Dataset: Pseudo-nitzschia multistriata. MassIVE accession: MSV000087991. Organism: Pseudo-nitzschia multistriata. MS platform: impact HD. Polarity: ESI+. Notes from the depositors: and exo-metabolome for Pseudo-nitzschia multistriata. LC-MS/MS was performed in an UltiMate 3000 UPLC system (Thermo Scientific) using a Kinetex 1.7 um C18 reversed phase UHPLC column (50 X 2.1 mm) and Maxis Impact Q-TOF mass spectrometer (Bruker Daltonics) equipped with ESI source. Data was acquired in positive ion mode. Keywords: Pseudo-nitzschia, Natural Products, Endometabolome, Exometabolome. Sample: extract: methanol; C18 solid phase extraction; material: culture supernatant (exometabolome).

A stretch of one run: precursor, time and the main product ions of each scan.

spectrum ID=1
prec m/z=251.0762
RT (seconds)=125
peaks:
- 126.0012 3
- 152.0075 4
- 165.0176 3
- 178.0131 4
- 179.0220 29
- 180.0246 3
- 183.0310 12
- 192.0320 23
- 204.9214 3
- 210.0446 100
- 211.0475 11
- 220.0551 58
- 221.0571 6
- 251.0754 62

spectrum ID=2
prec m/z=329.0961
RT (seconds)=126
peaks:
- 91.0115 7
- 110.0319 41
- 122.0340 34
- 123.0421 100
- 124.0485 14
- 137.0471 19
- 139.0632 18
- 167.0624 8
- 191.1024 26
- 219.0997 8
- 221.1146 13
- 253.0915 39
- 281.0880 12
- 329.0944 25

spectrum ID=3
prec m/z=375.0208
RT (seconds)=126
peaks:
- 80.9992 10
- 81.9967 12
- 122.0325 27
- 123.0418 21
- 124.0496 12
- 139.0640 59
- 144.0135 8
- 167.0625 100
- 168.0669 7
- 185.0707 8
- 188.0320 8
- 195.0951 7
- 208.9216 16
- 373.1671 8

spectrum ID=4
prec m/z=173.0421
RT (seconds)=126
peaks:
- 76.9922 2
- 95.0070 4
- 104.0091 34
- 105.0059 4
- 118.0299 1
- 122.0191 2
- 128.0132 40
- 129.0164 5
- 138.9845 3
- 145.0423 9
- 146.0481 1
- 155.0284 100
- 156.0319 12
- 173.0415 13

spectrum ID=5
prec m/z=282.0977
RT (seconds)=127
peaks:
- 110.0318 35
- 122.0338 7
- 123.0419 100
- 124.0496 54
- 125.0533 6
- 137.0471 11
- 139.0637 7
- 144.0143 6
- 147.0585 7
- 148.0620 5
- 167.0617 5
- 204.0874 7
- 221.1168 12
- 253.0913 15

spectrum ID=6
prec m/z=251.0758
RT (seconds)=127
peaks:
- 135.0313 5
- 152.0070 4
- 165.0163 4
- 178.0142 3
- 179.0236 39
- 180.0277 4
- 183.0311 17
- 192.0314 18
- 210.0453 100
- 211.0467 4
- 220.0539 59
- 221.0574 4
- 233.0617 4
- 251.0762 66

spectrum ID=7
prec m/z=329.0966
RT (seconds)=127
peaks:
- 110.0322 63
- 122.0333 43
- 123.0415 100
- 124.0492 16
- 137.0476 24
- 139.0626 10
- 144.0137 14
- 167.0619 9
- 191.1011 20
- 219.0976 9
- 221.1172 12
- 253.0905 41
- 281.0897 13
- 329.0975 29

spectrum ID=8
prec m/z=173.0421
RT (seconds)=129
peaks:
- 76.9914 2
- 91.0116 2
- 95.0063 1
- 104.0086 40
- 105.0061 5
- 117.0196 1
- 122.0239 2
- 128.0128 28
- 129.0169 5
- 138.9828 2
- 145.0428 7
- 155.0286 100
- 156.0323 11
- 173.0423 25

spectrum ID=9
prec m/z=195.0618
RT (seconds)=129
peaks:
- 83.0156 6
- 95.0069 3
- 105.0034 5
- 107.0085 6
- 109.0001 6
- 110.0316 30
- 123.0062 15
- 132.9218 3
- 138.0316 100
- 139.0354 8
- 148.0414 3
- 151.0099 4
- 168.0164 3
- 195.0618 32

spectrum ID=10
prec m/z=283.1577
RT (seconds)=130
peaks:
- 82.0079 6
- 89.0160 22
- 110.0320 64
- 111.0358 6
- 122.0339 9
- 123.0417 100
- 124.0497 53
- 125.0533 5
- 137.0469 10
- 144.0145 15
- 204.0882 9
- 221.1160 13
- 253.0921 13
- 281.0882 6

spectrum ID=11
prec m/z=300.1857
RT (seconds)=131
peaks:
- 89.0160 100
- 105.0290 6
- 110.0316 23
- 122.0339 9
- 123.0416 39
- 124.0490 12
- 133.0510 48
- 137.0477 6
- 139.0600 5
- 144.0139 7
- 177.0849 17
- 253.0894 12
- 281.0905 6
- 283.1526 7

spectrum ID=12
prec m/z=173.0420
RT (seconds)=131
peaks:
- 91.0096 1
- 104.0089 38
- 105.0064 2
- 118.0280 1
- 120.9701 1
- 122.0238 1
- 128.0134 29
- 129.0154 3
- 138.9838 1
- 145.0420 6
- 146.0460 2
- 155.0283 100
- 156.0321 12
- 173.0423 21

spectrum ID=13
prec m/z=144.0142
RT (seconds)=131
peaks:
- 70.9466 2
- 80.0038 2
- 84.9657 2
- 85.9734 2
- 86.9814 2
- 96.9668 1
- 98.9835 2
- 111.9825 39
- 112.9903 100
- 113.9941 8
- 114.9888 2
- 126.0000 27
- 127.0014 3
- 144.0140 32

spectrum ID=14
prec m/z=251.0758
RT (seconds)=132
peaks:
- 135.0315 4
- 152.0081 5
- 165.0170 4
- 178.0147 4
- 179.0228 48
- 180.0261 5
- 183.0306 16
- 192.0328 24
- 210.0450 100
- 211.0485 9
- 212.0397 3
- 220.0542 69
- 221.0571 7
- 251.0762 63

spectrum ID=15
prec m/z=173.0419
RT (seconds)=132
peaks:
- 76.9927 2
- 95.0073 2
- 104.0089 38
- 105.0067 3
- 118.0263 1
- 122.0230 1
- 128.0132 32
- 129.0160 3
- 138.9847 1
- 145.0426 9
- 146.0272 3
- 155.0286 100
- 156.0318 11
- 173.0416 21

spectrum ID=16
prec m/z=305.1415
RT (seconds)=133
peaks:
- 105.0309 8
- 110.0306 12
- 121.0278 8
- 122.0342 19
- 123.0438 15
- 149.0608 7
- 164.0404 7
- 195.0694 9
- 228.1157 7
- 245.1049 12
- 288.1761 8
- 303.1238 13
- 303.1603 21
- 305.1408 100

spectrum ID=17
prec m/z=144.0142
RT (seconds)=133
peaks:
- 70.9467 3
- 71.9507 1
- 80.0039 1
- 84.9664 1
- 85.9734 2
- 96.9659 1
- 98.9845 3
- 111.9826 41
- 112.9902 100
- 113.9943 7
- 114.9848 5
- 126.0006 27
- 127.0059 1
- 144.0144 32

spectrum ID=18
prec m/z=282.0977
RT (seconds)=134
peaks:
- 110.0322 43
- 122.0339 15
- 123.0422 100
- 124.0496 60
- 125.0533 5
- 137.0494 11
- 139.0629 8
- 144.0161 8
- 167.0612 7
- 204.0881 7
- 221.1171 12
- 223.0775 5
- 249.1134 4
- 253.0927 20

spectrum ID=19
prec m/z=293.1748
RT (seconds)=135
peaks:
- 81.0238 11
- 102.0500 45
- 122.0356 8
- 123.0434 8
- 123.0798 39
- 132.0472 9
- 145.0168 33
- 202.0822 100
- 203.0859 12
- 230.0941 11
- 275.1206 8
- 291.1205 19
- 291.1606 10
- 293.1769 8

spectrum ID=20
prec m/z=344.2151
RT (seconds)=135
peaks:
- 89.0158 100
- 110.0316 26
- 122.0329 31
- 123.0419 40
- 124.0486 19
- 132.0082 16
- 133.0506 100
- 135.0448 18
- 144.0141 23
- 177.0831 29
- 181.0222 18
- 327.1892 13
- 342.1602 18
- 342.1914 16

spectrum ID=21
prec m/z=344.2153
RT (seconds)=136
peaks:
- 89.0162 100
- 109.0257 8
- 110.0309 10
- 122.0348 11
- 123.0415 28
- 132.0114 8
- 133.0502 78
- 134.0569 11
- 144.0146 13
- 177.0826 30
- 181.0213 11
- 283.1580 9
- 327.1869 16
- 342.1701 11

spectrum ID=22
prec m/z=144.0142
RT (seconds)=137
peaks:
- 70.9470 3
- 80.0036 3
- 84.9660 2
- 91.0111 1
- 111.9823 37
- 112.9904 100
- 113.9951 8
- 114.9861 3
- 117.0187 3
- 126.0004 23
- 127.0049 3
- 128.0131 1
- 138.9837 1
- 144.0138 32

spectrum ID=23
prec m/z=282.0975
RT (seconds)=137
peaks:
- 110.0316 42
- 122.0330 8
- 123.0422 100
- 124.0495 47
- 137.0494 7
- 144.0149 7
- 163.0812 5
- 204.0863 8
- 221.1173 11
- 223.0785 4
- 249.1121 5
- 253.0923 21
- 280.1730 5
- 280.2062 5

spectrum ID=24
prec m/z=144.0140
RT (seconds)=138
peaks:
- 70.9466 3
- 80.0036 4
- 84.9654 2
- 85.9732 3
- 97.9646 2
- 98.9861 2
- 111.9823 34
- 112.9904 100
- 113.9947 6
- 114.9871 3
- 117.0193 2
- 126.0006 25
- 127.0045 3
- 144.0144 30

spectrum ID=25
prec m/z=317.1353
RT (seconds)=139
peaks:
- 106.0250 44
- 107.0446 11
- 119.0461 10
- 121.0641 9
- 122.0334 11
- 123.0419 18
- 132.0091 100
- 145.0684 9
- 149.0640 9
- 150.0225 17
- 196.0544 9
- 225.0796 32
- 315.1618 13
- 317.1382 22

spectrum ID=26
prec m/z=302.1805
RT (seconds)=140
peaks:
- 81.0236 100
- 95.0423 67
- 102.0498 51
- 115.0369 42
- 119.0102 60
- 121.0633 42
- 122.0331 58
- 123.0422 81
- 123.0798 51
- 145.0679 47
- 149.0624 42
- 202.0826 50
- 300.1418 44
- 300.1797 62

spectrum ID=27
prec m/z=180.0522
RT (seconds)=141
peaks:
- 91.0109 1
- 93.0276 1
- 105.0291 2
- 115.0157 1
- 123.0412 3
- 152.0294 5
- 153.0387 1
- 154.0479 1
- 155.0300 1
- 164.0417 1
- 165.0454 1
- 169.0356 1
- 178.0360 3
- 180.0523 100

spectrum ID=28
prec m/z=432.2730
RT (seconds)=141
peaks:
- 89.0158 81
- 110.0314 11
- 122.0337 27
- 123.0419 33
- 124.0486 16
- 132.0086 51
- 133.0507 100
- 150.0234 12
- 173.0399 13
- 177.0840 28
- 221.1160 9
- 281.0900 14
- 415.2429 11
- 430.2571 8

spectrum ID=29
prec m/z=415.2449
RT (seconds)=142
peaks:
- 87.0001 16
- 89.0160 100
- 110.0317 22
- 122.0342 39
- 123.0429 50
- 123.0797 14
- 124.0496 33
- 133.0502 90
- 134.0541 14
- 173.0425 22
- 177.0831 17
- 202.0807 18
- 216.0991 37
- 253.0908 14

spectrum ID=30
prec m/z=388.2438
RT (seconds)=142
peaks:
- 109.0244 18
- 122.0334 100
- 123.0424 66
- 124.0466 26
- 133.0658 20
- 147.0470 18
- 151.0792 18
- 163.0791 18
- 251.1462 29
- 253.0908 18
- 281.0878 22
- 282.0948 24
- 386.2056 27
- 386.2282 30

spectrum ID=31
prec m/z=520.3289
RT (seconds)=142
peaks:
- 89.0158 66
- 110.0319 10
- 122.0345 43
- 123.0410 39
- 124.0500 17
- 133.0504 100
- 134.0534 10
- 144.0149 11
- 177.0834 33
- 221.1147 11
- 253.0932 12
- 281.0897 43
- 283.1058 11
- 314.0702 10

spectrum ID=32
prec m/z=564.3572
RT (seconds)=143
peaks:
- 89.0162 65
- 110.0308 8
- 122.0341 28
- 123.0414 23
- 124.0511 15
- 133.0500 100
- 177.0835 46
- 221.1137 8
- 253.0919 11
- 279.0751 10
- 281.0944 10
- 293.1222 8
- 326.1807 8
- 547.3321 13

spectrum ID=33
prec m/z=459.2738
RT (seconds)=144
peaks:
- 86.9995 7
- 89.0158 100
- 107.0299 5
- 122.0339 24
- 123.0418 20
- 124.0484 11
- 133.0505 91
- 139.0625 6
- 173.0417 11
- 177.0840 17
- 208.0718 11
- 236.0726 6
- 457.1548 11
- 457.2218 9

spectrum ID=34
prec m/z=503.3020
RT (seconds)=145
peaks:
- 86.9999 10
- 89.0158 100
- 107.0292 5
- 110.0323 5
- 122.0340 14
- 123.0422 12
- 124.0487 8
- 131.0347 5
- 133.0504 96
- 134.0545 6
- 173.0426 8
- 177.0838 27
- 221.1147 6
- 501.2321 5

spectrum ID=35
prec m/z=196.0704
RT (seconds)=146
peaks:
- 76.9922 47
- 79.0081 23
- 85.0069 37
- 91.0113 83
- 95.0063 69
- 105.0040 100
- 105.0304 33
- 106.0239 21
- 107.0096 98
- 107.0448 23
- 133.0668 39
- 138.0276 13
- 168.0524 16
- 178.0562 14

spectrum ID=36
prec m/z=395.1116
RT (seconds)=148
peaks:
- 106.0251 6
- 110.0320 48
- 123.0418 100
- 124.0496 84
- 125.0530 6
- 137.0473 10
- 148.0428 6
- 149.0388 6
- 204.0883 5
- 221.1161 21
- 249.1137 6
- 253.0916 29
- 254.0968 7
- 281.0898 11

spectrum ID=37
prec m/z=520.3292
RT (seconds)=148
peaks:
- 122.0337 100
- 123.0406 23
- 124.0491 10
- 146.0380 15
- 163.0682 14
- 173.0421 16
- 253.0926 7
- 265.0818 8
- 281.0897 7
- 322.1151 7
- 500.2024 19
- 501.2076 9
- 517.2278 31
- 518.2316 20

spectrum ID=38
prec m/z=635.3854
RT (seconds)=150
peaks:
- 87.0006 11
- 89.0158 65
- 102.9979 22
- 122.0340 13
- 123.0415 20
- 124.0494 16
- 133.0507 100
- 139.0411 10
- 173.0419 15
- 177.0834 34
- 221.1206 12
- 281.0909 10
- 329.1004 11
- 395.1113 25

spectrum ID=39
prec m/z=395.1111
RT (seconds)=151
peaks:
- 106.0241 8
- 110.0316 45
- 123.0420 100
- 124.0496 73
- 132.0091 7
- 137.0484 11
- 144.0138 8
- 148.0436 9
- 182.0211 23
- 184.0452 14
- 221.1169 19
- 253.0916 29
- 266.0887 15
- 281.0905 10

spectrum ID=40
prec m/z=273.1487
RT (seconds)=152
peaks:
- 83.9998 5
- 102.0138 10
- 109.0254 3
- 111.0048 6
- 116.0328 23
- 123.0422 6
- 147.0825 3
- 149.0635 3
- 151.0787 3
- 157.0680 3
- 175.0820 3
- 214.1560 17
- 271.1312 4
- 273.1492 100

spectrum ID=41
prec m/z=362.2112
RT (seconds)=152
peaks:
- 89.0155 100
- 97.0235 50
- 109.0243 51
- 123.0428 69
- 132.0088 67
- 133.0508 89
- 137.0612 43
- 139.0403 51
- 146.0469 44
- 159.0488 54
- 159.0842 44
- 273.1012 43
- 360.2084 76
- 360.2395 95

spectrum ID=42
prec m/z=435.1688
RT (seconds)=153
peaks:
- 74.9976 2
- 89.0154 2
- 93.0117 5
- 106.0248 11
- 132.0088 100
- 133.0122 9
- 133.0504 2
- 150.0224 14
- 206.0567 4
- 225.0797 10
- 269.0726 9
- 325.1044 7
- 343.1174 3
- 417.1580 5

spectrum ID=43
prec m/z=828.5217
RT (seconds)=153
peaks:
- 86.9995 6
- 89.0158 51
- 131.0345 11
- 133.0506 100
- 134.0540 7
- 175.0679 7
- 177.0835 52
- 178.0871 5
- 221.1158 13
- 265.1452 5
- 457.1541 4
- 811.4957 14
- 812.5028 5
- 828.5226 22

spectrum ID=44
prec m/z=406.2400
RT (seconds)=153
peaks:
- 72.9812 16
- 89.0160 100
- 121.0645 14
- 122.0336 17
- 123.0416 21
- 133.0502 77
- 135.0453 23
- 147.0831 15
- 169.0570 13
- 177.0841 30
- 189.0653 13
- 404.1934 32
- 404.2341 55
- 406.2400 47

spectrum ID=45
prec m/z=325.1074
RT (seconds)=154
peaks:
- 86.9826 8
- 91.0109 17
- 99.9975 14
- 107.0088 21
- 123.0433 7
- 128.0168 100
- 129.0207 7
- 136.0401 6
- 146.0292 7
- 174.0295 46
- 193.0703 35
- 233.1433 13
- 279.0992 17
- 325.1083 7

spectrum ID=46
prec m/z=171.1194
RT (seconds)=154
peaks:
- 71.9964 100
- 72.9981 6
- 81.0234 5
- 83.0412 19
- 89.0267 17
- 95.0434 4
- 104.0088 15
- 123.0421 7
- 128.0153 21
- 129.0344 4
- 155.0291 62
- 157.0584 5
- 158.0770 4
- 171.1210 9

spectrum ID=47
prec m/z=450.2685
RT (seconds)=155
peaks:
- 89.0160 77
- 93.0119 34
- 123.0416 25
- 132.0088 63
- 133.0504 100
- 177.0840 26
- 278.1588 21
- 325.1073 21
- 343.1177 36
- 417.1568 36
- 430.3250 21
- 447.1995 20
- 448.2062 30
- 448.2566 21

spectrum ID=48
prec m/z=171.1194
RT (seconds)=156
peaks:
- 71.9967 100
- 76.9933 6
- 83.0408 24
- 89.0274 22
- 91.0084 9
- 104.0087 12
- 111.0440 6
- 123.0420 8
- 128.0119 14
- 143.0499 6
- 144.0449 7
- 155.0289 64
- 169.0433 6
- 171.1195 24

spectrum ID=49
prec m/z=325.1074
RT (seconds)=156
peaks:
- 86.0524 7
- 86.9814 9
- 91.0111 17
- 99.9979 11
- 107.0089 21
- 128.0167 100
- 129.0200 8
- 136.0418 7
- 146.0304 9
- 151.0526 6
- 174.0294 36
- 193.0703 35
- 233.1426 10
- 279.0996 17

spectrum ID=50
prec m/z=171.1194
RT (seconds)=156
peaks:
- 71.9969 100
- 83.0402 24
- 89.0278 21
- 91.0114 8
- 95.0072 10
- 104.0086 15
- 115.0163 12
- 128.0257 13
- 129.0337 11
- 141.0369 14
- 145.0446 8
- 154.0400 10
- 155.0302 38
- 171.1212 13

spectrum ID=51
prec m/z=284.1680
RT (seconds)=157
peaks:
- 69.0216 10
- 79.0080 15
- 81.0244 100
- 83.9995 39
- 95.0433 43
- 97.0227 10
- 102.0142 17
- 107.0460 9
- 123.0430 15
- 130.0139 33
- 133.0656 10
- 137.0979 12
- 145.0681 13
- 148.0277 26

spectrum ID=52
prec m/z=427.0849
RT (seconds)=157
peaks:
- 110.0310 45
- 111.0429 27
- 122.0338 31
- 123.0420 89
- 124.0488 34
- 135.0457 34
- 144.0143 41
- 161.0658 33
- 165.0609 30
- 167.0622 51
- 253.0919 69
- 273.0861 33
- 281.0895 100
- 425.2375 28

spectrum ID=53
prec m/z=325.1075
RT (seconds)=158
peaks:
- 86.9822 8
- 91.0110 10
- 99.9981 11
- 107.0092 23
- 128.0166 100
- 129.0198 8
- 136.0408 6
- 146.0308 8
- 151.0528 6
- 174.0293 42
- 193.0708 37
- 233.1427 8
- 279.0990 16
- 325.1079 7

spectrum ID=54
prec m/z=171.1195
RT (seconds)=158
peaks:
- 71.9964 100
- 81.0256 6
- 83.0409 24
- 89.0276 22
- 95.0072 5
- 104.0096 13
- 109.0243 4
- 128.0243 9
- 129.0336 15
- 130.0436 4
- 141.0371 12
- 155.0301 26
- 169.0455 8
- 171.1213 24

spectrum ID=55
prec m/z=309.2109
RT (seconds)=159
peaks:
- 107.0456 60
- 119.0480 48
- 123.0433 100
- 126.0006 47
- 131.0513 52
- 133.0660 51
- 135.0460 74
- 145.0684 72
- 147.0463 50
- 149.0645 82
- 157.0705 52
- 159.0857 70
- 161.0668 49
- 173.0661 48

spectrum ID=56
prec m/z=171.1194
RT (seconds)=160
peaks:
- 71.9965 100
- 73.0005 3
- 83.0404 20
- 89.0275 19
- 93.0267 2
- 123.0445 2
- 128.0194 3
- 129.0307 2
- 141.0369 3
- 143.0493 3
- 155.0285 5
- 155.0536 2
- 158.0399 2
- 171.1201 26

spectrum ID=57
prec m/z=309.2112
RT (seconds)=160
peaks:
- 105.0295 91
- 107.0453 67
- 109.0247 63
- 119.0472 81
- 121.0268 63
- 123.0436 91
- 133.0655 100
- 135.0457 61
- 137.0614 62
- 145.0679 57
- 157.0696 84
- 159.0858 89
- 187.0842 60
- 307.1333 61

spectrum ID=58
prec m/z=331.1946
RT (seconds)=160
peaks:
- 97.0232 7
- 107.0450 10
- 119.0480 7
- 121.0632 6
- 123.0433 14
- 133.0647 9
- 135.0459 6
- 145.0681 9
- 147.0842 7
- 153.0591 8
- 161.0662 7
- 169.0608 6
- 329.1794 30
- 331.1955 100

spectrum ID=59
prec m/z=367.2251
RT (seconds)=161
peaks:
- 105.0298 51
- 119.0472 70
- 121.0646 52
- 123.0433 100
- 133.0655 50
- 135.0467 78
- 145.0663 66
- 149.0629 70
- 157.0704 56
- 171.0862 56
- 175.0834 56
- 187.0849 55
- 190.0596 88
- 365.1798 62

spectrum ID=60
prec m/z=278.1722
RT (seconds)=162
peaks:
- 91.0109 44
- 105.0294 56
- 117.0317 66
- 155.0538 41
- 178.0492 29
- 179.0566 37
- 191.0587 100
- 192.0643 28
- 203.0602 29
- 204.0676 35
- 205.0758 57
- 218.0852 77
- 233.1108 90
- 278.1726 41
